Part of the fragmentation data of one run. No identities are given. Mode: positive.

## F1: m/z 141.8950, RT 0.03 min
[102.0127,1000]
[60.9816,459]
[60.9885,88]
[82.9414,62]
[103.0094,54]
[124.9272,45]
[80.9477,41]
[128.0661,37]
[100.9499,35]
[100.9618,33]
[103.9539,31]
[105.0677,28]
[103.0215,27]

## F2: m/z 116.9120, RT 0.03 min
[102.0129,1000]
[60.9798,55]
[90.0324,49]
[60.9906,34]
[60.9724,32]
[90.0396,27]

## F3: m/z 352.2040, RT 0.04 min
[270.8220,1000]
[267.0727,705]
[292.8954,394]
[279.0047,349]
[73.0405,288]
[250.9102,280]
[296.9748,265]
[311.1582,258]
[225.1432,257]
[203.0270,227]
[240.0781,227]
[243.8404,220]
[277.9434,220]
[310.1382,212]
[315.8215,212]
[334.8937,212]
[247.8930,205]
[231.8628,189]

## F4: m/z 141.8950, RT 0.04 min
[102.0125,1000]
[60.9869,305]
[100.9544,228]
[103.0191,83]
[104.1332,44]
[128.0580,44]
[84.9346,33]
[117.0547,33]
[103.0117,30]
[103.9611,29]
[102.9583,28]
[103.9536,26]
[115.0590,24]

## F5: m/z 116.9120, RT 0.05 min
[102.0134,1000]
[60.9855,196]
[91.0385,143]
[102.0741,135]

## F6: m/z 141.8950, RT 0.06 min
[102.0119,1000]
[100.9576,143]
[60.9857,137]
[103.9595,50]
[100.9656,34]
[103.0135,29]
[99.9650,28]
[116.0627,28]
[78.9973,24]
[120.0215,23]

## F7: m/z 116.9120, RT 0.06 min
[102.0123,1000]
[60.9859,117]
[90.0360,80]

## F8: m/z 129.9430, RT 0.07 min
[113.9671,1000]

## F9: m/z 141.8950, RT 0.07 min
[102.0136,1000]
[60.9873,177]
[120.0303,144]
[99.9645,105]
[105.0666,105]
[102.9580,74]
[98.9657,56]
[116.0607,46]
[80.9495,40]
[100.9582,36]
[100.0420,33]

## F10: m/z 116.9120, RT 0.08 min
[102.0134,1000]
[90.0394,112]
[59.0711,111]
[91.0560,97]
[100.9925,62]
[98.9625,38]

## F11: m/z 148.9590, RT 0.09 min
[130.0081,1000]
[88.9812,309]
[78.9967,262]
[121.0261,182]
[86.0196,136]
[131.0106,109]
[102.0124,108]
[130.0877,85]
[105.0319,75]
[123.0669,43]
[133.0637,30]
[90.9912,22]
[93.0365,21]
[108.9247,21]
[115.9250,21]

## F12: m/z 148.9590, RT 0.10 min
[130.0072,1000]
[88.9820,331]
[78.9978,329]
[86.0189,321]
[121.0277,267]
[93.0294,67]
[123.0394,66]
[103.0184,63]
[102.0146,41]
[77.0395,35]
[97.0045,32]
[65.0366,29]
[131.0121,29]
[112.9555,22]

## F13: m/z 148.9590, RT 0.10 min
[130.0080,1000]
[86.0185,407]
[88.9815,405]
[78.9979,398]
[121.0335,300]
[131.0134,148]
[132.0065,51]
[105.0278,49]
[111.0472,48]
[60.9881,43]
[109.0776,41]
[110.9757,33]
[134.0046,32]
[89.9812,28]
[93.0338,27]
[89.9388,26]
[134.0568,23]
[112.9572,22]

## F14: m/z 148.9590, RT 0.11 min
[130.0083,1000]
[88.9802,783]
[86.0183,505]
[129.9943,176]
[57.0590,132]
[121.0249,130]
[132.0125,128]
[78.9975,126]
[105.0345,113]
[136.0188,88]
[122.0281,61]
[108.9223,59]
[107.0488,57]
[102.0174,54]
[131.0143,50]
[65.0379,38]
[96.9624,34]
[60.9866,33]

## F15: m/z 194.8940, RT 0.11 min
[116.9765,1000]
[106.9927,592]
[158.0016,526]
[105.9322,442]
[178.0632,360]
[155.9832,206]
[80.1106,205]
[160.0930,176]
[138.9669,164]
[72.0117,157]
[71.9827,142]
[176.9522,142]
[95.9209,139]
[151.8919,139]
[111.9789,130]
[87.0021,120]
[181.1412,120]
[112.9198,119]

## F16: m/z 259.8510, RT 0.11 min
[133.0004,1000]
[243.0764,91]
[222.9608,79]
[173.9625,72]
[217.9516,66]
[166.9433,62]
[204.9498,57]
[104.9718,55]
[243.1339,54]
[134.0072,49]
[149.9369,46]
[133.0703,44]
[172.9368,42]
[243.0494,39]
[220.9721,38]
[176.9231,36]
[87.9441,34]
[231.1469,33]

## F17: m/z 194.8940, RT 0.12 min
[116.9758,1000]
[113.9595,989]
[176.9549,558]
[111.9809,442]
[106.9887,426]
[158.0012,372]
[78.9975,282]
[114.9467,229]
[118.0724,197]
[123.9592,191]
[178.0122,180]
[132.9579,173]
[132.9656,172]
[137.9660,153]
[155.0703,142]
[107.9635,126]
[177.1624,126]
[178.9195,123]

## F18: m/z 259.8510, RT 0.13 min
[132.9981,1000]
[133.0060,775]
[186.9074,267]
[204.9509,173]
[137.9700,113]
[134.0035,104]
[243.0708,104]
[226.8608,100]
[219.0522,98]
[160.9586,97]
[134.9883,93]
[217.9879,91]
[199.0577,85]
[218.9596,85]
[173.9626,82]
[221.9965,82]
[213.0601,80]
[241.0335,80]

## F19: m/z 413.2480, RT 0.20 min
[396.2645,1000]
[137.9138,991]
[354.2366,920]
[355.2404,913]
[295.2225,849]
[334.8389,735]
[301.1390,696]
[333.8071,685]
[294.8126,637]
[305.9538,637]
[371.2547,637]
[205.9594,619]
[398.2546,569]
[373.2574,554]
[341.3868,531]
[382.2451,513]
[397.2333,513]
[160.9081,487]

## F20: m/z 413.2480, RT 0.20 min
[397.2788,1000]
[371.0201,943]
[396.2660,905]
[353.2320,481]
[329.9018,449]
[199.0385,323]
[356.2431,285]
[309.8087,272]
[357.2433,272]
[376.9979,256]
[376.8469,247]
[368.2374,234]
[200.0698,228]
[337.3473,228]
[334.8451,227]
[334.8307,223]
[317.3958,222]
[227.0863,215]

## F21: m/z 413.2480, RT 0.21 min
[335.8403,1000]
[355.2378,992]
[396.2622,937]
[215.9733,717]
[395.0569,587]
[312.8003,575]
[369.2163,520]
[397.1770,409]
[326.9562,402]
[354.8427,344]
[358.8138,339]
[368.2534,331]
[342.8195,315]
[274.3132,307]
[298.2996,283]
[328.8616,283]
[356.2561,265]
[308.9331,252]

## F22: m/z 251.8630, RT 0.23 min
[204.9483,1000]
[210.9723,506]
[194.9580,494]
[160.9572,478]
[166.9180,338]
[193.9050,185]
[161.9214,179]
[234.0018,179]
[164.0275,175]
[235.9919,175]
[207.0996,152]
[135.1315,141]
[234.0570,141]
[231.1461,137]
[233.8998,133]
[183.9394,133]
[222.9590,130]
[176.9527,125]

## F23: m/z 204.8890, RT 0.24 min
[166.9577,1000]
[138.9653,379]
[164.9915,363]
[184.0625,327]
[140.9583,291]
[124.0558,274]
[187.0154,272]
[156.9772,268]
[75.9766,264]
[97.9702,236]
[147.0025,222]
[163.0048,215]
[116.9746,205]
[164.9782,190]
[110.9123,163]
[106.9918,160]
[130.1089,156]
[186.1158,135]

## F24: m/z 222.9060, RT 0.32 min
[142.9056,1000]
[97.9683,818]
[183.9339,614]
[204.9493,527]
[207.0299,365]
[206.0587,359]
[124.8913,343]
[165.0497,293]
[163.0741,216]
[141.9577,208]
[206.0007,192]
[188.0905,179]
[165.9214,162]
[106.8652,147]
[160.9621,134]
[181.1988,129]
[182.9661,129]
[193.9634,122]

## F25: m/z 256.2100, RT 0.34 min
[133.0009,1000]
[157.8998,289]
[196.9154,256]
[59.9189,198]
[153.9100,181]
[79.9376,177]
[95.0725,174]
[215.9491,174]
[195.0212,172]
[158.9896,165]
[209.0638,165]
[168.9467,158]
[130.9320,148]
[91.9474,146]
[158.1892,139]
[75.0508,133]
[137.0834,131]
[241.0464,122]

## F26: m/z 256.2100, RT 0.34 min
[133.0022,1000]
[168.9498,201]
[216.9003,167]
[206.9347,159]
[174.9377,154]
[160.9077,142]
[200.9078,140]
[162.0051,118]
[116.1127,101]
[222.9128,98]
[240.1095,96]
[173.9716,93]
[199.0179,91]
[197.9682,88]
[167.9598,86]
[158.9834,83]
[104.9689,82]
[191.1814,81]

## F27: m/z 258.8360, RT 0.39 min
[133.0008,1000]
[217.9621,214]
[160.9139,205]
[176.9299,204]
[221.0494,199]
[131.0917,174]
[130.9334,160]
[51.9617,153]
[200.8940,142]
[128.9441,140]
[173.9660,137]
[190.9404,135]
[217.9879,133]
[243.0603,127]
[199.0173,124]
[242.7829,117]
[150.9821,110]
[174.0038,105]

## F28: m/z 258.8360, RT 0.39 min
[133.0025,1000]
[201.9093,421]
[107.0879,287]
[223.0545,212]
[195.0868,184]
[160.9101,150]
[257.2770,134]
[243.0813,130]
[202.8910,125]
[173.9682,123]
[217.9624,107]
[200.9515,102]
[221.0302,102]
[171.8491,98]
[196.9387,96]
[149.0364,96]
[186.8982,93]
[173.9153,89]

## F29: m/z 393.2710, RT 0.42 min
[100.0682,1000]
[354.2239,948]
[338.9295,867]
[331.0433,527]
[312.1588,464]
[65.9087,451]
[185.1296,430]
[311.1759,429]
[338.1368,361]
[389.8802,333]
[264.0901,319]
[368.8897,319]
[281.1698,312]
[361.6591,305]
[51.0655,292]
[149.0181,285]
[298.3522,273]
[311.1589,273]

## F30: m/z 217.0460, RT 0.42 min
[183.9315,1000]
[201.0787,962]
[132.0043,806]
[147.0266,715]
[161.0589,702]
[114.9642,650]
[117.9145,650]
[160.9175,572]
[178.9587,533]
[154.9352,507]
[133.9204,455]
[141.0067,455]
[165.9099,442]
[142.8968,442]
[199.0534,429]
[115.0001,390]
[154.9655,390]
[160.0020,390]

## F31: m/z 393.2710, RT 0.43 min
[338.9268,1000]
[311.1705,411]
[225.8882,405]
[316.7992,275]
[306.8316,261]
[310.9362,236]
[175.9774,222]
[350.8871,183]
[292.8429,178]
[349.0519,178]
[351.0768,178]
[275.3382,174]
[311.1558,167]
[271.8471,164]
[334.8737,164]
[187.0313,159]
[225.0531,159]
[254.8277,159]

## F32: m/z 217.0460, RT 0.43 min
[141.9388,1000]
[142.9036,927]
[158.9016,670]
[176.9725,587]
[201.0456,486]
[183.9304,422]
[202.0470,367]
[141.0115,358]
[159.0205,303]
[189.1003,284]
[181.9776,275]
[132.0056,248]
[174.9664,248]
[132.9717,226]
[162.9990,202]
[185.0511,202]
[111.0387,193]
[175.9268,193]

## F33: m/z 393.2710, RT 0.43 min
[338.9308,1000]
[311.1713,477]
[349.0573,414]
[338.9175,368]
[308.3825,244]
[255.2091,224]
[357.8643,210]
[334.8400,209]
[266.0013,185]
[292.9269,180]
[305.2143,180]
[309.1411,180]
[260.8452,161]
[264.8865,161]
[283.3356,161]
[286.8938,151]
[137.9938,141]
[206.8276,141]

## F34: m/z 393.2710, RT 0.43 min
[338.9323,1000]
[292.9320,459]
[349.0550,439]
[292.9189,430]
[350.8761,392]
[276.9619,386]
[311.1694,284]
[312.1642,275]
[334.8393,252]
[236.8386,240]
[240.8453,234]
[258.9598,222]
[281.1740,222]
[325.9092,216]
[300.8948,205]
[293.0655,199]
[310.9753,193]
[216.8599,181]

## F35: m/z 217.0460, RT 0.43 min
[206.1230,1000]
[183.9373,971]
[142.9056,846]
[155.0703,435]
[200.0262,428]
[201.0512,401]
[132.0178,388]
[140.9984,332]
[173.0622,312]
[160.9128,297]
[158.8996,287]
[141.0132,272]
[196.0261,265]
[158.9081,257]
[178.9987,230]
[133.9267,197]
[77.0388,190]
[201.0381,190]

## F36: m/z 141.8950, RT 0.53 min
[102.0123,1000]
[60.9850,232]
[120.0241,123]
[128.0565,87]
[100.9650,68]
[115.0514,56]
[100.9552,49]
[103.0379,34]
[59.9312,32]
[103.9577,31]
[101.9563,30]
[98.9621,25]

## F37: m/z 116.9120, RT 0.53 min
[102.0135,1000]
[60.9762,400]
[61.0086,400]

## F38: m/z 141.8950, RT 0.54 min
[102.0129,1000]
[100.9552,169]
[123.9736,137]
[129.0729,105]
[59.9838,85]
[79.0001,73]
[120.0218,67]
[104.0213,63]
[115.0502,63]
[60.9853,59]
[102.1019,58]
[124.9264,28]
[108.9271,22]
[116.0561,22]

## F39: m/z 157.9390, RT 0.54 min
[116.9822,1000]
[104.0617,665]
[142.9071,535]
[131.0897,444]
[115.0337,380]
[116.9732,365]
[102.0179,226]
[63.0016,182]
[124.8946,175]
[78.9961,168]
[121.9777,159]
[88.9752,139]
[100.9252,131]
[144.0325,109]
[116.0215,108]
[117.0712,102]
[118.0107,102]

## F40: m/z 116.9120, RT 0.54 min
[102.0143,1000]
[90.0390,433]
[59.0704,152]
[98.0965,119]
[61.0112,90]

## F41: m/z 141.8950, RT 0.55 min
[102.0130,1000]
[60.9875,264]
[102.1156,88]
[100.9582,60]
[105.0728,55]
[100.9480,42]
[103.0180,36]
[61.0485,35]
[103.9535,26]
[103.9610,24]

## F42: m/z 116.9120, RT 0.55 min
[102.0133,1000]
[77.0398,114]
[94.0671,55]
[115.0546,55]

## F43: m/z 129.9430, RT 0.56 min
[100.0178,1000]

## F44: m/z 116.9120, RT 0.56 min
[102.0129,1000]
[60.9853,147]

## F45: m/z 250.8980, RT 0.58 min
[204.9496,1000]
[161.9156,298]
[190.9088,280]
[209.0016,215]
[160.9936,212]
[190.0098,195]
[233.9967,191]
[193.9027,172]
[133.9308,164]
[191.0162,153]
[100.0754,147]
[230.9702,133]
[140.1065,127]
[233.9786,125]
[219.2229,105]
[206.0098,102]
[128.8957,93]
[70.9587,90]

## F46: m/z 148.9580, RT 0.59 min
[130.0088,1000]
[78.9969,407]
[86.0187,319]
[121.0293,286]
[88.9864,205]
[121.0727,201]
[88.9792,198]
[108.0525,112]
[130.1494,98]
[130.0297,83]
[102.0120,81]
[79.0045,76]
[131.0117,74]
[105.0322,66]
[131.0217,62]
[105.0694,46]
[130.9837,42]
[111.9731,41]

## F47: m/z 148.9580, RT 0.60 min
[130.0095,1000]
[88.9826,247]
[78.9955,232]
[86.0174,213]
[133.0087,94]
[121.0312,79]
[121.0213,60]
[105.0329,46]
[122.0274,46]
[102.0149,42]
[60.9895,29]
[65.0386,22]
[97.0270,22]
[115.9883,21]

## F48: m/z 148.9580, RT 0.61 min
[130.0073,1000]
[88.9820,410]
[86.0151,230]
[121.0297,141]
[111.0464,133]
[102.0160,121]
[105.0291,91]
[78.9963,66]
[93.0338,51]
[131.0092,45]
[110.0454,44]
[60.9827,40]
[106.9944,27]
[133.9744,27]
[106.0610,24]
[120.0143,24]

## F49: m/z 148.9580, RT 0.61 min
[130.0021,1000]
[78.9971,682]
[88.9809,587]
[130.0139,546]
[121.0321,173]
[86.0148,148]
[102.0157,148]
[106.9943,102]
[131.0078,94]
[122.0687,85]
[60.9904,82]
[91.0573,71]
[105.0342,66]
[91.9907,63]
[80.0260,47]
[82.0684,47]

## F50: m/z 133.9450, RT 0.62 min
[96.9617,1000]
[119.9751,131]
[107.0878,119]
[62.0160,96]
[74.0064,89]
[126.9596,72]
[102.0143,68]

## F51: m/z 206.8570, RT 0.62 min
[166.9574,1000]
[138.9618,799]
[165.0142,368]
[164.9852,364]
[146.9662,238]
[147.0036,171]
[190.9968,164]
[173.0255,120]
[166.0229,116]
[93.0597,112]
[72.9337,111]
[120.9497,100]
[126.9474,92]
[151.0377,88]
[97.9676,84]
[128.9487,84]
[165.0591,84]
[104.9553,80]

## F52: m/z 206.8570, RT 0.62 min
[166.9614,1000]
[138.9667,457]
[192.9711,443]
[103.0102,406]
[146.9678,316]
[167.9555,299]
[155.9682,250]
[164.9761,215]
[117.0103,213]
[147.9717,193]
[148.9628,184]
[138.9595,177]
[120.9514,172]
[171.0806,172]
[102.9755,156]
[190.0042,152]
[151.9549,135]
[167.0263,131]

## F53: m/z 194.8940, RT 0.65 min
[116.9769,1000]
[158.0013,213]
[106.9939,171]
[113.9645,146]
[136.9838,55]
[136.9933,39]
[88.9819,35]
[132.9650,32]
[113.9382,30]
[138.9618,28]
[111.9351,27]
[124.9736,26]
[154.9899,25]
[176.9498,22]
[72.9373,22]

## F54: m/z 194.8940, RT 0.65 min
[116.9758,1000]
[106.9912,339]
[158.0086,259]
[157.9955,148]
[176.9554,125]
[72.9888,108]
[154.9932,108]
[132.9662,86]
[94.9616,73]
[78.9986,68]
[120.0845,63]
[95.0487,50]
[113.9598,50]
[138.9679,50]
[133.1006,46]
[114.9462,43]
[175.9996,42]
[143.9507,40]

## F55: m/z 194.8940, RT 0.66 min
[116.9763,1000]
[158.0022,375]
[106.9920,263]
[113.9621,229]
[63.0022,93]
[176.9588,90]
[138.9634,82]
[111.9698,66]
[78.9944,60]
[134.9908,52]
[178.0609,47]
[115.9452,45]
[171.0546,45]
[177.0396,43]
[85.9429,42]
[97.9669,40]
[121.0233,39]
[149.1301,39]

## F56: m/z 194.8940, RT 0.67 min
[116.9758,1000]
[106.9930,293]
[158.0023,209]
[113.9629,186]
[72.9861,88]
[175.0344,74]
[78.9974,71]
[171.0313,71]
[108.9632,51]
[135.0414,51]
[72.9408,50]
[128.9288,36]
[65.9874,31]
[60.9869,29]
[115.9387,29]
[113.9422,28]
[111.9465,26]
[136.9866,26]

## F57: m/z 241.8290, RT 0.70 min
[183.9330,1000]
[160.9617,460]
[161.1343,367]
[227.0581,257]
[131.0314,236]
[170.1272,228]
[200.0318,190]
[184.0177,143]
[115.9795,131]
[222.9549,131]
[142.9069,127]
[158.9081,122]
[167.9675,122]
[201.0404,121]
[204.9414,118]
[166.9613,118]
[182.9241,110]
[202.9584,110]

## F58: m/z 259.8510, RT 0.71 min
[132.9999,1000]
[204.9485,606]
[176.9280,178]
[220.8647,176]
[196.7645,163]
[140.9852,114]
[195.0800,101]
[190.8968,99]
[244.1800,94]
[176.9634,88]
[227.0903,88]
[195.0637,86]
[222.9609,81]
[225.0941,75]
[226.8591,75]

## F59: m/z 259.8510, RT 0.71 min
[133.0001,1000]
[204.9486,475]
[222.9656,302]
[178.9108,257]
[243.0822,257]
[61.0021,213]
[171.9265,193]
[176.9465,186]
[201.0629,169]
[169.0464,160]
[178.0132,160]
[222.9551,138]
[172.9337,137]
[244.0835,137]
[134.9977,131]
[174.1611,120]
[206.9166,116]
[198.9449,111]

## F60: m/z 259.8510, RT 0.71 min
[132.9984,1000]
[133.0068,357]
[204.9513,282]
[176.9271,144]
[221.9893,117]
[204.9633,113]
[194.9388,111]
[220.9126,101]
[174.0201,89]
[166.9600,83]
[152.9527,81]
[218.9858,79]
[160.9557,77]
[214.9946,73]
[178.9197,70]
[136.9271,67]
[200.0229,67]
[156.9813,65]

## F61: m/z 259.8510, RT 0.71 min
[133.0016,1000]
[204.9554,287]
[160.9588,145]
[207.9627,122]
[177.0704,113]
[149.9364,90]
[232.0341,84]
[149.1362,77]
[173.9699,77]
[91.9771,70]
[176.9272,57]
[178.9224,56]
[161.0026,55]
[134.9888,53]
[179.9286,51]
[105.9768,49]
[147.9586,45]
[178.9644,43]

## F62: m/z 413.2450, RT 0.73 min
[396.2689,1000]
[395.0633,964]
[353.2277,887]
[355.2385,687]
[226.0708,657]
[397.2682,562]
[285.9430,473]
[389.2505,431]
[373.2539,335]
[253.1212,325]
[373.2302,307]
[333.0035,296]
[290.8526,290]
[301.2641,272]
[311.8356,266]
[332.7998,266]
[380.8851,266]
[109.0983,254]

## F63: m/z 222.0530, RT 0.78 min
[97.9691,1000]
[183.9325,433]
[142.9064,334]
[141.9578,332]
[207.0364,238]
[135.0394,201]
[178.1221,177]
[160.9147,156]
[119.0498,113]
[219.2069,104]
[139.9628,90]
[138.9626,89]
[130.9059,87]
[206.0137,80]
[204.9505,79]
[160.9601,75]
[206.0605,74]
[134.8202,73]

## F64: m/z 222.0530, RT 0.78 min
[97.9684,1000]
[142.9054,428]
[141.9554,375]
[183.9298,294]
[119.0489,230]
[91.0523,222]
[113.9635,171]
[160.9581,143]
[208.9994,128]
[183.0218,126]
[178.1196,103]
[178.1285,83]
[165.0491,78]
[182.9898,78]
[206.0060,73]
[139.9942,71]
[161.1330,64]
[141.9966,62]

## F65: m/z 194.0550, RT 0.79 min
[135.0452,1000]
[94.9698,141]
[169.1060,108]
[79.9038,76]
[104.0293,75]
[107.0477,71]
[89.8627,61]
[178.0112,61]
[161.8692,56]
[170.9771,56]
[125.0104,55]
[132.9746,53]
[118.0033,51]
[138.9040,48]
[171.9704,47]
[124.0953,44]
[144.1133,44]

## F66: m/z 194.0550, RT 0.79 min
[135.0449,1000]
[107.0475,179]
[136.0479,124]
[58.0662,58]
[154.9717,41]
[136.0392,36]
[107.9661,33]
[108.0538,32]
[113.9595,29]
[135.0068,29]
[124.0682,28]
[136.9880,28]
[156.0145,27]
[100.9275,25]
[176.9550,24]
[70.9448,23]
[110.9452,22]
[153.9128,22]

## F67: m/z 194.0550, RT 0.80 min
[135.0421,1000]
[107.0497,164]
[136.0471,126]
[113.9666,82]
[107.1358,36]
[154.9840,34]
[135.1259,32]
[165.0916,31]
[155.0308,26]
[157.0178,22]

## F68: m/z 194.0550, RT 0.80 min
[135.0446,1000]
[136.0462,167]
[107.0493,161]
[58.0616,28]
[109.9575,28]
[78.0453,26]
[155.9770,25]
[175.0275,23]
[135.1622,20]

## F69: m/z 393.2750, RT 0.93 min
[338.9407,1000]
[349.0558,763]
[338.9249,750]
[311.1672,720]
[111.9809,681]
[320.3901,654]
[351.1583,626]
[261.9507,617]
[310.8757,499]
[359.0285,481]
[382.7198,436]
[305.8279,400]
[96.9444,390]
[109.1025,390]
[238.9591,390]
[337.8943,390]
[276.8161,381]
[265.8152,354]

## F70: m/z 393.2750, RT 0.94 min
[379.2454,1000]
[177.0798,617]
[349.0536,509]
[292.9293,469]
[354.2124,431]
[282.1764,332]
[311.1884,328]
[376.3982,314]
[260.8388,291]
[338.9351,280]
[311.1667,278]
[276.8206,274]
[286.8651,246]
[151.0314,217]
[350.8867,217]
[145.0988,211]
[312.3857,206]
[224.9795,200]

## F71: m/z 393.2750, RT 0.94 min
[289.8976,1000]
[377.2192,766]
[232.8889,758]
[286.9951,691]
[349.1532,550]
[85.0665,525]
[338.9259,492]
[297.8561,375]
[292.9247,337]
[335.1094,325]
[329.9081,283]
[352.1239,275]
[353.1389,275]
[294.8977,258]
[334.8414,242]
[350.8738,232]
[305.0625,225]
[264.0493,217]

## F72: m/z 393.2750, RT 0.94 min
[311.1753,1000]
[338.9364,776]
[262.8294,547]
[312.8141,523]
[351.0736,425]
[348.0482,335]
[241.8764,311]
[305.1774,294]
[313.2015,294]
[312.8851,270]
[353.1732,270]
[195.9319,262]
[295.8145,262]
[291.7809,253]
[349.0522,245]
[273.8421,237]
[305.2735,237]
[276.8750,229]

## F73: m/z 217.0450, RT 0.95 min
[133.9284,1000]
[126.1149,940]
[183.9244,685]
[117.9195,614]
[161.0090,604]
[201.1648,570]
[143.8744,528]
[164.0939,480]
[175.0497,466]
[201.0404,406]
[65.0097,393]
[106.8554,393]
[179.0281,392]
[199.0310,374]
[137.1032,355]

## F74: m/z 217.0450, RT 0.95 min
[133.9261,1000]
[201.0438,948]
[142.9018,865]
[159.9963,606]
[155.0693,471]
[132.9371,441]
[157.0163,375]
[183.9330,336]
[180.0031,298]
[141.0137,240]
[183.0554,240]
[201.0584,213]
[182.8970,202]
[157.9864,192]
[177.0372,183]
[161.0077,181]
[156.9344,173]
[165.0541,173]

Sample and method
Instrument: Xevo TQ MS
Run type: blank
Title: L psaliote H35 pure compared on three substrates
Repository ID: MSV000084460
